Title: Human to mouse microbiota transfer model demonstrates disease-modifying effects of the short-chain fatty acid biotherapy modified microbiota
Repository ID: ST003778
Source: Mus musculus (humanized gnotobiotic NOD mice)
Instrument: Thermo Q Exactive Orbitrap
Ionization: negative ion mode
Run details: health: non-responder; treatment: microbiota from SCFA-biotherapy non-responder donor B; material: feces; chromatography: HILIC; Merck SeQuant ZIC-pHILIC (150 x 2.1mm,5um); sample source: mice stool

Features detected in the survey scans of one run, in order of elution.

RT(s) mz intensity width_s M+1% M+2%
611 215.0663 3.2e5 26 - -
611 337.1124 3.1e5 19 - -
612 157.0130 1.4e6 13 - -
612 177.0766 3.3e5 28 - -
612 238.0830 3.3e5 13 - -
613 235.0821 2.7e6 50 - -
613 181.0505 1.0e6 18 - -
613 267.0177 8.2e5 29 - -
613 301.1061 4.0e5 16 - -
613 466.1553 3.7e5 13 - -
613 268.5606 3.6e5 5 - -
613 191.0199 3.1e5 5 - -
613 347.0972 2.9e5 24 - -
613 228.0988 2.0e6 35 - -
613 539.1389 8.5e5 16 - -
613 112.0515 5.4e5 14 - -
613 314.1545 4.3e5 13 - -
613 238.0715 4.1e5 15 - -
613 358.1729 3.8e5 36 - -
613 122.0610 3.2e5 11 - -
614 230.0668 1.2e6 31 - -
614 288.0810 1.0e6 24 - -
614 505.2476 5.7e5 35 - -
614 363.1082 5.0e5 20 - -
614 360.0923 3.9e5 15 - -
614 276.0736 3.1e5 13 - -
614 387.1880 3.0e5 12 - -
615 273.0380 5.8e5 14 - -
615 404.1657 5.7e5 15 - -
615 213.0322 5.1e5 32 - -
615 87.0083 4.8e5 8 - -
615 308.0792 3.9e5 14 - -
615 280.0834 3.8e5 34 - -
615 237.0407 3.6e5 19 - -
615 205.0638 3.5e5 14 - -
615 373.1129 3.2e5 7 - -
615 342.1489 3.0e5 15 - -
616 202.0394 2.0e6 5 - -
616 110.0358 1.6e6 14 - -
616 281.1140 8.1e5 31 - -
616 273.1815 6.3e5 12 - -
616 141.0192 5.4e5 19 - -
616 384.0762 3.9e5 15 - -
616 394.1351 3.3e5 21 - -
616 326.0890 2.6e5 7 - -
617 213.0076 9.6e5 15 - -
617 176.0465 7.9e5 16 - -
617 107.0501 7.3e5 10 - -
617 413.1661 3.9e5 11 - -
617 197.0817 3.6e5 14 - -
617 270.0733 3.4e5 16 - -
617 196.0721 3.3e5 17 - -
617 159.0660 3.2e5 24 - -
617 376.1152 3.2e5 12 - -
617 227.1035 3.1e5 24 - -
617 243.1127 2.9e5 26 - -
618 249.0615 2.7e6 18 - -
618 213.0238 1.9e6 30 - -
618 201.0404 1.5e6 29 - -
618 220.0725 1.4e6 25 - -
618 149.0817 7.8e5 14 - -
618 282.1207 7.2e5 15 - -
618 319.1029 3.3e5 12 - -
618 201.0773 2.6e5 25 - -
619 147.0662 7.0e5 30 - -
619 246.0874 4.9e5 12 - -
619 248.0656 4.5e5 15 - -
619 153.0390 4.3e5 22 - -
619 300.1070 3.2e5 16 - -
619 189.0770 3.1e5 32 - -
619 144.0664 2.7e5 23 - -
619 99.0450 2.6e5 18 - -
620 396.1291 8.5e5 35 - -
620 438.1617 8.4e5 18 - -
620 199.0611 8.1e5 25 - -
620 393.1508 5.1e5 25 - -
620 92.0654 2.7e5 17 - -
621 504.2450 2.0e6 32 - -
621 231.1239 1.6e6 12 19 -
621 134.0490 8.6e5 24 - -
621 444.1865 7.8e5 15 - -
621 241.0825 7.4e5 31 - -
621 495.1825 5.7e5 17 - -
621 211.0614 4.9e5 45 - -
621 339.1159 4.8e5 7 - -
621 195.0662 4.4e5 19 - -
621 384.1147 4.3e5 8 - -
621 217.0822 4.2e5 36 - -
621 267.0983 3.7e5 20 - -
621 273.0966 3.3e5 15 - -
621 182.0903 3.2e5 8 - -
622 202.1032 2.1e6 23 - -
622 202.0462 1.9e6 22 - -
622 181.0366 1.8e6 15 - -
622 307.1299 9.4e5 14 - -
622 320.0776 8.7e5 17 - -
622 570.1342 8.1e5 24 - -
622 307.0843 6.9e5 19 - -
622 201.9968 4.3e5 14 - -
622 321.1093 4.0e5 13 - -
